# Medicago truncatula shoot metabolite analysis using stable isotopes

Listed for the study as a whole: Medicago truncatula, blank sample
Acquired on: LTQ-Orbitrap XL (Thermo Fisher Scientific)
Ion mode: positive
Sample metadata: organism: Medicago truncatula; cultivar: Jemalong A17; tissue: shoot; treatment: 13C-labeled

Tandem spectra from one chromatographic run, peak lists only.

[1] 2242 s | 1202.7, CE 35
mz	Abund
443.8	18
515.5	11
545.3	21
548.3	10
557.1	18
603.5	19
609.3	43
611.5	10
613.4	21
700.4	11
763.4	13
826.8	9
965.3	38
967.5	18
968.8	11
1007.7	16
1035.9	7
1054.5	18
1057.1	22
1058.0	24
1059.0	5
1099.8	16
1102.2	14
1115.4	7
1129.0	17
1141.1	13
1141.9	11
1143.1	11
1159.6	100
1185.9	7
1199.7	23

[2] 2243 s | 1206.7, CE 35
mz	Abund
343.3	4
379.3	5
383.0	6
449.4	10
450.0	8
495.2	5
541.0	8
567.3	6
701.4	11
797.8	14
798.4	19
838.7	17
839.4	5
850.8	11
856.3	5
865.6	6
964.5	29
966.2	34
967.5	14
970.1	19
972.7	9
984.7	6
1038.7	15
1056.7	4
1059.7	15
1062.2	7
1080.8	4
1143.5	40
1145.1	10
1145.9	5
1160.5	35
1161.5	70
1162.5	100
1166.3	5
1169.9	9
1188.1	6

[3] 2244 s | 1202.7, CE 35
mz	Abund
504.3	9
604.4	21
619.4	3
749.3	12
798.3	6
866.7	12
877.1	8
885.5	9
924.6	20
952.4	6
963.5	5
966.5	13
968.7	5
969.9	19
972.4	12
1009.6	16
1033.7	6
1036.4	8
1037.2	13
1057.6	34
1058.4	3
1060.0	25
1063.1	8
1080.2	9
1099.5	5
1117.2	22
1142.6	25
1143.5	21
1158.5	19
1159.7	66
1160.6	100
1186.5	9

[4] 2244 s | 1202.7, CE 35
mz	Abund
401.8	11
430.4	16
492.7	8
562.8	17
609.2	15
636.1	11
641.4	6
661.7	6
759.7	4
762.5	12
778.7	9
809.7	17
944.7	21
965.7	19
970.2	30
1036.3	11
1056.7	22
1057.7	10
1100.1	19
1100.8	61
1102.5	4
1117.1	25
1128.6	13
1141.7	44
1158.7	100
1159.8	22
1171.6	25
1185.2	23

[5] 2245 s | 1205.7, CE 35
mz	Abund
539.4	5
573.4	4
600.2	15
602.3	2
843.3	3
844.5	14
879.1	6
902.1	9
966.1	19
967.6	7
969.6	21
993.7	11
1009.2	8
1011.2	4
1012.5	2
1018.5	9
1020.1	7
1058.1	26
1058.8	6
1101.4	4
1118.6	9
1119.6	30
1129.6	9
1143.6	39
1160.6	49
1161.6	100
1186.5	4
1187.1	5

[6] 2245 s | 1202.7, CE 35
mz	Abund
367.3	5
429.5	12
446.6	2
448.5	13
480.2	18
584.0	8
603.5	8
687.3	4
776.6	13
840.6	4
953.0	10
962.4	2
966.2	13
970.4	16
984.6	5
1007.8	18
1055.8	15
1056.6	50
1057.8	3
1072.3	16
1079.7	31
1095.7	29
1101.0	4
1115.3	15
1116.4	3
1118.2	7
1127.1	7
1128.0	16
1128.6	2
1139.7	47
1141.5	11
1156.6	6
1158.1	100
1159.0	45

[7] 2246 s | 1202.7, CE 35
mz	Abund
447.5	37
448.5	51
449.5	37
450.5	29
595.3	26
596.2	29
597.1	32
598.0	33
611.5	37
612.5	30
613.4	36
614.2	40
615.2	53
616.2	38
759.3	63
760.2	63
761.2	49
762.3	28
777.2	27
779.2	35
835.2	40
836.3	100
837.4	97
838.4	59
853.2	50
854.3	65
855.3	85
856.3	33
962.3	63
963.2	72
964.2	65
965.2	35
1017.1	35
1018.2	33
1035.1	50
1036.2	40

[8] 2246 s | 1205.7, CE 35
mz	Abund
439.3	12
555.3	6
556.2	22
564.4	12
594.5	12
607.5	12
611.2	19
728.6	9
749.6	14
836.7	13
968.0	15
970.7	17
973.5	23
995.9	17
1001.8	13
1021.6	3
1051.0	8
1057.5	14
1058.8	18
1119.0	15
1131.1	10
1143.0	33
1143.8	13
1144.9	9
1159.4	8
1160.5	11
1161.7	100
1187.8	28

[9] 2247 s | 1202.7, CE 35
mz	Abund
423.3	31
451.5	15
491.4	5
530.9	12
537.2	4
596.4	8
615.5	11
660.4	5
669.8	19
688.5	22
722.0	4
765.5	9
778.8	6
779.6	10
841.6	14
872.3	6
964.7	13
1008.6	8
1022.5	16
1056.9	11
1096.1	33
1140.4	28
1141.2	43
1141.9	30
1142.8	40
1143.7	26
1158.6	84
1159.6	100
1167.6	36
1198.3	10

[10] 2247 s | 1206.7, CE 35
mz	Abund
380.5	3
428.3	4
507.9	4
515.3	5
561.6	7
571.7	3
599.2	5
609.7	6
613.1	6
616.8	6
731.0	4
761.2	4
857.2	5
967.0	5
968.5	10
971.3	7
972.4	7
988.4	9
1000.6	6
1021.4	3
1037.1	9
1039.6	7
1059.9	6
1060.8	13
1069.8	8
1083.5	6
1120.6	3
1143.6	9
1144.4	11
1145.5	23
1161.5	100
1162.2	13
1162.9	21
1169.5	8
1174.1	3
1184.9	4

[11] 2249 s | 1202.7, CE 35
mz	Abund
447.4	6
575.4	9
584.3	2
597.0	9
629.5	3
805.6	19
820.9	6
824.0	11
887.1	7
896.1	6
963.2	34
966.8	12
967.7	9
969.2	6
972.4	9
1005.4	11
1010.2	18
1035.4	6
1037.6	13
1057.2	27
1057.9	3
1100.6	16
1118.6	28
1141.7	34
1142.7	47
1144.0	33
1160.5	100
1187.0	8

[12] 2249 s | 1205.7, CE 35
mz	Abund
540.5	17
567.5	9
573.4	7
580.5	5
588.0	2
612.5	8
614.9	5
617.3	9
651.4	3
701.0	3
792.6	9
815.2	13
855.0	8
858.2	4
864.6	14
962.9	7
964.2	4
966.2	2
967.9	14
968.6	7
969.8	12
970.6	8
973.9	7
980.5	26
1036.4	20
1068.7	15
1098.3	12
1113.8	9
1143.3	100
1144.1	15
1145.2	28
1160.4	69
1161.5	40
1186.5	42

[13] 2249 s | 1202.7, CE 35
mz	Abund
343.4	14
373.4	12
385.5	18
477.6	14
535.4	7
580.5	4
613.2	6
718.8	15
839.0	35
882.7	8
965.7	40
971.6	20
1007.6	17
1036.9	9
1037.6	8
1043.4	37
1056.4	21
1057.8	18
1100.9	17
1117.1	11
1128.6	25
1129.4	13
1141.2	31
1141.9	32
1142.8	92
1158.9	100
1159.8	41
1185.1	11

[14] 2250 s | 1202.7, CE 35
mz	Abund
366.3	7
498.2	9
532.0	11
602.0	13
610.3	13
611.3	13
659.5	14
687.5	7
773.1	15
787.6	18
821.7	14
826.0	9
826.6	8
884.4	16
959.6	11
964.4	10
965.5	13
967.0	15
983.0	17
1007.8	13
1014.8	14
1021.1	8
1055.7	28
1082.9	10
1095.5	15
1096.7	20
1124.5	26
1139.6	18
1140.7	56
1141.7	56
1157.3	83
1157.9	32
1158.5	100
1183.6	7
1184.8	22
1185.5	12

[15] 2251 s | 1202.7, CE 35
mz	Abund
385.4	26
429.4	56
449.9	34
502.4	11
559.4	13
610.9	9
817.5	100
866.5	15
873.4	21
965.8	16
966.7	18
991.6	28
1086.3	5
1117.7	25
1118.3	51
1141.7	12
1142.6	94
1143.6	89
1157.8	52
1158.6	19
1159.6	76
1160.7	77
1173.8	10
1176.7	7

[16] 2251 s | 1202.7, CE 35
mz	Abund
388.5	7
482.2	13
539.1	31
613.6	12
730.1	31
737.8	2
811.4	32
842.6	7
872.8	18
964.7	7
965.4	31
967.2	9
1004.3	6
1009.4	29
1054.9	9
1081.7	33
1089.4	8
1126.8	20
1128.6	9
1130.0	18
1140.9	42
1141.8	100
1142.6	31
1157.2	20
1157.8	32
1158.7	7
1159.5	76
1166.9	8

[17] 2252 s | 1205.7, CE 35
mz	Abund
345.4	6
385.6	10
615.2	7
828.4	9
865.3	12
884.1	15
888.9	15
965.3	14
965.9	18
972.5	2
1001.8	3
1009.8	17
1023.5	6
1030.7	17
1057.8	12
1116.5	31
1119.7	10
1142.8	12
1143.9	100
1161.1	41
1161.7	70
1162.3	10
1187.5	9
1188.7	4
1200.5	15

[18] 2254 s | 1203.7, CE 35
mz	Abund
468.8	3
611.3	19
697.5	9
853.7	3
967.5	12
1001.8	7
1062.1	12
1071.9	4
1072.8	12
1100.4	14
1125.5	12
1142.6	83
1143.7	24
1144.9	5
1159.5	13
1160.9	38
1161.7	100
1162.4	12
1187.8	17

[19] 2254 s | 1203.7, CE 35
mz	Abund
426.3	19
606.1	24
717.1	11
760.9	4
775.0	24
817.0	8
820.7	14
884.9	20
903.7	4
924.4	20
948.4	17
963.7	5
967.2	14
976.4	13
1018.6	12
1036.8	22
1057.1	16
1073.6	34
1118.7	23
1143.0	100
1145.0	19
1159.7	31
1160.7	4
1167.9	43
1185.7	49
1186.5	13

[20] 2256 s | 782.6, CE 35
mz	Abund
311.2	13
313.5	16
335.1	26
353.2	27
368.4	13
476.3	26
485.2	28
502.5	90
503.5	37
505.1	14
514.5	9
520.4	62
521.5	25
531.5	30
569.4	11
579.2	15
600.6	37
601.5	13
620.4	12
622.7	19
635.7	20
638.4	18
641.8	41
642.6	24
653.7	23
685.5	45
695.4	17
699.3	23
715.4	18
719.1	12
722.2	41
724.0	62
724.6	100
733.7	15
747.8	26
765.3	95

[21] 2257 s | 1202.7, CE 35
mz	Abund
414.4	11
602.3	16
617.2	12
627.0	29
666.3	26
682.1	16
803.1	20
860.7	19
864.3	35
885.6	11
892.6	12
970.0	23
1036.8	12
1038.0	26
1119.1	26
1139.6	13
1142.5	88
1144.9	27
1146.9	22
1158.3	22
1160.1	100
1160.7	56
1185.9	9
1186.8	21

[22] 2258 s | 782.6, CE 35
mz	Abund
502.3	16
520.6	9
526.3	3
598.4	10
599.5	5
638.5	3
639.6	6
641.2	9
721.4	2
722.4	100
723.5	35
737.7	2
763.3	7
764.6	10
773.2	2

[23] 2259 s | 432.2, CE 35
mz	Abund
267.1	4
281.2	6
369.2	8
386.5	10
387.2	100

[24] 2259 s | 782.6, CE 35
mz	Abund
277.4	11
319.2	11
328.1	14
367.2	6
386.6	9
408.6	16
409.5	10
458.8	22
471.3	9
474.9	6
493.4	7
502.4	30
503.5	28
516.4	10
520.2	8
574.4	23
575.5	8
580.9	13
598.6	6
600.2	36
640.4	9
642.7	19
645.2	8
684.2	9
684.9	8
695.7	9
709.3	11
711.6	10
715.5	14
723.4	25
724.5	100
725.6	8
733.9	10
738.8	7
749.7	16
765.5	37

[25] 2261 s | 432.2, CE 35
mz	Abund
267.1	3
281.2	7
369.1	9
387.1	100

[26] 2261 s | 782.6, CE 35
mz	Abund
333.3	11
339.5	10
345.6	18
368.6	14
385.3	21
423.2	12
471.6	14
472.6	11
481.6	19
491.8	10
502.6	41
503.6	72
520.5	19
521.4	69
523.7	9
535.0	11
541.1	14
552.4	15
565.6	17
574.4	23
576.8	10
598.0	11
615.6	11
625.4	10
637.3	10
642.7	49
651.5	10
655.1	11
690.2	11
702.0	40
724.5	100
746.4	9
748.3	10
749.4	11
765.3	52
782.7	12

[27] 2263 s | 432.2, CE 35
mz	Abund
263.2	3
267.1	5
281.2	7
351.2	2
369.2	11
387.1	100

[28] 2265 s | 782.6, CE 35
mz	Abund
414.8	7
420.6	11
443.1	9
458.6	24
486.4	18
487.4	9
502.4	75
503.4	27
520.5	55
521.4	27
526.6	15
536.6	10
551.7	8
558.6	8
574.9	16
575.5	14
577.7	12
583.3	24
600.5	29
621.1	10
622.7	8
639.0	18
640.7	14
641.9	10
642.5	29
653.8	32
683.2	10
697.0	28
702.5	20
723.1	78
724.4	100
737.5	13
749.3	16
751.5	11
765.0	34
765.8	31

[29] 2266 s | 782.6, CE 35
mz	Abund
269.1	28
290.5	34
303.3	22
440.5	21
454.6	91
459.6	28
463.3	44
497.4	26
502.6	90
503.5	29
504.3	91
520.5	38
521.4	51
522.3	100
527.4	22
557.6	21
574.5	50
599.6	54
601.4	68
606.9	45
617.3	60
623.6	32
643.5	49
650.2	38
661.4	20
671.7	51
698.9	24
710.2	51
725.4	66
737.8	21
739.4	75
740.9	38
743.7	22
766.7	38
767.5	22
769.8	30

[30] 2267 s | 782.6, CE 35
mz	Abund
457.2	3
502.4	11
520.5	16
597.8	3
598.5	11
599.6	11
641.2	5
722.3	100
723.4	40
737.3	3
746.4	4
763.2	10
764.1	7

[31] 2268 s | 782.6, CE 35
mz	Abund
357.1	16
427.9	20
441.6	15
458.9	37
461.4	79
479.3	17
500.6	27
502.2	45
503.0	64
504.5	46
520.9	44
521.6	100
522.3	51
573.6	24
574.6	19
575.4	32
616.8	37
621.5	17
627.2	16
641.3	17
643.4	39
656.1	31
686.6	19
687.4	29
700.1	17
705.9	33
724.1	44
727.3	30
734.5	28
737.9	23
739.5	39
740.6	28
748.2	31
752.3	44
754.9	16
766.7	58

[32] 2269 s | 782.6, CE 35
mz	Abund
385.3	2
431.2	2
443.4	2
446.2	3
456.6	2
502.4	20
520.3	8
543.5	2
577.7	3
581.1	2
597.6	3
598.6	13
599.7	8
641.4	8
695.7	2
721.9	12
722.5	100
723.4	29
764.5	10

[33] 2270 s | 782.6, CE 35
mz	Abund
244.6	12
252.3	16
307.2	16
320.4	26
333.8	20
385.5	14
447.4	23
458.4	36
461.5	16
502.4	100
503.6	23
504.6	46
506.5	19
512.2	14
520.3	25
522.5	19
544.3	26
552.8	14
573.2	15
575.2	18
600.5	29
612.5	15
623.2	47
643.6	32
681.4	14
693.6	20
725.4	58
738.4	18
741.4	28
743.6	14
748.4	53
752.4	18
753.0	20
754.1	17
766.5	24
767.4	27

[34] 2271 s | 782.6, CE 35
mz	Abund
273.4	3
329.4	2
456.2	2
502.5	16
520.5	15
598.3	12
599.4	7
621.7	4
638.7	4
641.7	7
684.6	3
721.7	26
722.4	100
723.5	42
737.4	2
763.4	5
764.5	6

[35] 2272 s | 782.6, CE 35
mz	Abund
250.3	16
295.5	45
461.6	28
497.6	22
502.5	28
504.5	43
518.5	19
520.4	79
521.7	33
522.6	19
574.8	30
575.5	42
576.6	38
599.8	71
601.6	17
624.5	15
641.9	14
643.5	18
651.2	15
672.4	34
686.7	24
690.2	14
692.3	15
699.6	12
701.7	41
702.7	16
708.6	17
716.8	14
721.8	16
725.5	100
726.3	23
736.4	16
739.9	33
761.0	23
766.5	56
770.1	14

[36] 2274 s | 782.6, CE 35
mz	Abund
254.8	15
378.2	22
429.0	25
459.6	51
460.8	25
462.4	14
502.3	29
504.7	25
516.4	14
520.8	15
522.5	37
547.2	10
574.6	23
575.7	9
599.8	31
601.3	14
604.9	12
610.4	11
612.6	18
613.6	10
627.5	10
641.6	53
642.9	23
650.4	12
687.5	37
720.5	20
724.2	15
725.3	44
729.5	22
738.0	30
738.6	12
739.4	31
746.5	20
748.3	27
765.7	12
766.7	100

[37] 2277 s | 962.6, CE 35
mz	Abund
313.5	18
390.7	15
429.4	20
431.7	16
447.7	32
448.9	30
449.5	75
450.5	24
451.8	14
467.2	15
467.9	8
488.4	7
577.0	8
579.6	16
593.9	11
597.0	100
598.4	8
599.4	14
610.6	11
611.5	33
612.4	63
613.4	16
614.5	9
616.0	8
648.2	9
760.3	88
761.5	33
762.9	16
796.1	22
809.5	14
879.5	72
880.2	10
888.8	12
896.7	8
902.4	12
946.6	20

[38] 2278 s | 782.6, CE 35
mz	Abund
238.2	8
271.1	6
274.2	8
293.1	6
353.3	9
455.4	6
463.5	8
471.3	9
501.1	9
502.8	10
503.6	52
509.5	7
521.3	12
527.3	9
551.9	6
559.6	10
575.5	10
576.4	7
588.6	6
600.1	6
611.5	9
615.8	9
621.7	6
640.4	23
642.6	20
660.6	10
680.7	7
691.1	8
719.5	8
724.3	100
725.0	10
726.6	6
737.7	6
747.4	6
751.8	13
765.4	29

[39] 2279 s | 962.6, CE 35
mz	Abund
330.5	6
388.6	12
429.5	8
430.9	6
446.4	6
447.4	39
448.3	21
449.6	50
451.5	11
463.0	8
491.4	6
572.7	8
584.5	9
596.7	41
597.3	18
598.3	17
610.6	50
612.2	36
613.5	8
629.7	10
630.6	27
632.7	8
654.4	7
711.2	6
760.4	100
761.3	24
762.5	23
777.7	9
778.5	12
790.8	7
834.2	15
879.5	49
917.7	6
928.6	9
932.7	20
946.4	20

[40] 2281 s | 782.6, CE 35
mz	Abund
252.9	7
359.7	7
437.6	9
451.4	15
459.3	9
461.3	22
502.6	35
503.5	40
513.6	12
520.4	14
521.5	8
544.5	10
546.6	9
573.6	19
574.6	9
592.4	13
600.0	8
621.6	9
629.3	8
632.6	11
640.2	7
641.4	11
642.4	32
643.0	7
660.0	7
664.3	15
666.6	13
707.7	7
722.6	24
723.5	100
724.4	27
725.7	14
739.6	7
747.3	8
751.5	19
765.4	48
